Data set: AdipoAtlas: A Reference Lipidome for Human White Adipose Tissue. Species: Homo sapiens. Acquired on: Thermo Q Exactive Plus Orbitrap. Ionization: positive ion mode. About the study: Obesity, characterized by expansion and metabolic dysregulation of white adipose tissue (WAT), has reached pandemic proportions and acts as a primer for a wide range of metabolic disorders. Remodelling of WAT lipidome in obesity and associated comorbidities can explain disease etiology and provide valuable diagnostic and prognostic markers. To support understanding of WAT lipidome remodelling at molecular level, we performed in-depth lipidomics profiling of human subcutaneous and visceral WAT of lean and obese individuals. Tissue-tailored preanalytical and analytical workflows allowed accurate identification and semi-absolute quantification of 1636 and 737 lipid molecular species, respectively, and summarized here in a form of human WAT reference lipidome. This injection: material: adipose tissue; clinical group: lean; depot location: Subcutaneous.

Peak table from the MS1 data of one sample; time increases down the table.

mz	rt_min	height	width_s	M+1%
158.964	10.03	6.2e5	44	-
810.549	10.04	1.9e6	15	45
546.378	10.04	4.9e5	13	-
159.011	10.05	9.2e5	4	-
114.092	10.06	1.2e6	30	-
214.084	10.08	1.1e6	21	-
788.536	10.08	2.4e6	15	-
436.317	10.08	1.5e6	10	23
567.411	10.09	8.0e5	9	16
789.038	10.11	2.0e6	13	48
125.986	10.11	1.3e6	4	-
283.206	10.12	7.3e5	6	-
426.394	10.13	6.8e5	9	-
534.374	10.16	3.6e6	10	30
909.783	10.16	3.3e6	7	55
766.523	10.16	2.1e6	15	96
492.383	10.16	1.4e6	8	-
186.044	10.16	7.7e5	510	8
524.345	10.17	7.6e5	7	26
389.197	10.18	1.2e6	13	-
125.986	10.19	1.5e6	99	-
193.086	10.19	9.1e5	8	13
493.386	10.19	4.9e5	8	17
433.331	10.20	2.3e6	9	31
214.095	10.21	1.1e6	31	-
159.011	10.21	1.0e6	10	-
160.023	10.21	5.4e5	101	-
214.084	10.21	1.1e6	4	-
101.079	10.22	6.5e5	26	-
450.358	10.22	4.8e5	7	-
400.378	10.23	1.5e6	9	-
177.055	10.23	1.4e6	52	-
103.956	10.23	1.3e6	9	-
395.214	10.24	1.5e6	13	-
312.317	10.24	7.8e5	9	-
501.355	10.24	5.0e5	12	-
146.980	10.26	4.4e6	4	-
332.292	10.27	8.9e5	10	27
551.425	10.27	1.2e6	8	-
215.095	10.27	4.8e5	4	-
392.373	10.28	8.3e5	9	31
167.034	10.28	5.8e5	9	-
524.452	10.28	5.1e5	8	26
146.980	10.29	4.3e6	3	-
396.383	10.29	9.7e5	9	35
411.347	10.29	5.1e5	7	-
744.510	10.30	2.0e6	17	93
422.360	10.30	7.5e5	9	-
723.500	10.30	6.8e5	11	-
552.428	10.30	6.7e5	7	-
457.185	10.30	6.5e5	18	-
223.096	10.32	7.1e5	24	-
279.159	10.33	2.0e6	13	-
436.342	10.33	1.8e6	9	31
722.497	10.33	1.6e6	17	106
103.956	10.33	1.4e6	3	-
159.011	10.33	1.1e6	7	-
146.980	10.34	4.3e6	5	-
220.934	10.35	6.7e5	3	-
429.240	10.37	2.4e6	7	27
487.357	10.37	6.3e5	9	35
469.346	10.37	5.5e5	9	39
701.487	10.37	5.1e5	15	13
549.409	10.38	4.5e6	9	42
567.420	10.38	3.2e6	9	41
103.956	10.40	1.3e6	6	-
141.000	10.40	3.7e6	78	-
214.085	10.40	1.0e6	9	-
158.964	10.43	6.1e5	66	-
565.404	10.45	1.1e6	10	54
700.484	10.46	1.4e6	18	79
216.923	10.46	6.6e5	26	-
159.011	10.49	1.1e6	3	-
214.084	10.51	1.0e6	29	-
177.055	10.52	1.3e6	4	-
678.470	10.53	1.1e6	16	70
146.980	10.54	4.7e6	11	-
409.271	10.55	5.5e5	11	28
388.342	10.57	1.3e6	12	-
393.297	10.59	2.6e6	11	24
401.341	10.59	9.6e5	10	-
656.959	10.59	6.6e5	13	-
416.373	10.59	5.6e5	9	26
419.313	10.59	5.4e5	11	34
159.011	10.61	1.0e6	9	-
103.956	10.62	1.4e6	8	-
656.457	10.64	7.3e5	15	36
659.481	10.65	6.9e5	8	56
359.311	10.66	1.3e6	9	11
319.299	10.66	1.1e6	9	-
146.980	10.66	4.7e6	3	-
103.956	10.66	1.4e6	3	-
374.282	10.67	1.7e6	9	23
381.384	10.67	5.9e5	9	30
358.308	10.68	4.8e6	9	-
637.468	10.69	8.0e5	9	80
103.956	10.70	1.2e6	2	-
634.445	10.70	4.9e5	16	38
159.011	10.72	1.1e6	8	-
214.084	10.72	1.0e6	6	-
